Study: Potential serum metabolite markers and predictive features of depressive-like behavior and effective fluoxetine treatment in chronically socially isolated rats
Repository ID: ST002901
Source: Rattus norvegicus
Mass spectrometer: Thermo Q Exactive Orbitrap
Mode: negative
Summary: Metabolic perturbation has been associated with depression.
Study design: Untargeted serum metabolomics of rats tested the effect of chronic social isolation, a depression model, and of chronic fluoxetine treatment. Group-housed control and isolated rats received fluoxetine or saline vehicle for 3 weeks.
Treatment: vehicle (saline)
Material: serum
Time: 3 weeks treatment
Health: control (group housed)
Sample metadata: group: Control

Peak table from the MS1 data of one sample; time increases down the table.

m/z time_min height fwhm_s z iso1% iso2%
223.109 15.23 3.9e4 20 - - -
286.104 15.23 2.5e4 13 - - -
272.959 15.23 1.5e4 49 - - -
129.006 15.23 1.3e4 76 - - -
175.970 15.23 1.1e4 76 - - -
103.953 15.23 8.3e3 33 - - -
221.061 15.28 4.3e4 13 - - -
214.131 15.28 4.2e4 16 - - -
224.042 15.28 8.3e3 99 - - -
73.971 15.34 9.6e4 122 - - -
247.031 15.34 6.4e4 16 - - -
239.017 15.34 5.3e4 16 - - -
89.003 15.34 4.5e4 13 - - -
254.112 15.34 3.0e4 16 - - -
243.024 15.34 2.5e4 16 - - -
260.998 15.34 9.0e3 13 - - -
174.003 15.39 3.6e5 106 - - -
130.985 15.39 1.5e5 49 - - -
283.105 15.39 4.5e4 13 - - -
131.084 15.39 1.9e4 20 - - -
166.063 15.39 1.4e4 26 - - -
127.005 15.39 1.3e4 76 - - -
139.016 15.39 1.0e4 73 - - -
178.844 15.39 9.5e3 40 - - -
171.987 15.39 9.5e3 99 - - -
136.016 15.39 8.3e3 63 - - -
129.057 15.45 3.0e5 43 - - -
86.000 15.45 1.8e5 36 - - -
187.121 15.45 9.2e4 13 - - -
242.052 15.45 3.9e4 112 - - -
159.983 15.45 2.6e4 63 - - -
160.984 15.45 1.8e4 66 - - -
82.946 15.45 1.8e4 176 - - -
122.074 15.45 1.6e4 26 - - -
304.909 15.45 1.5e4 59 - - -
306.999 15.45 1.1e4 66 - - -
208.961 15.45 9.6e3 56 - - -
146.967 15.50 3.9e5 96 - - -
89.003 15.50 6.6e4 23 - - -
257.126 15.50 4.5e4 13 - - -
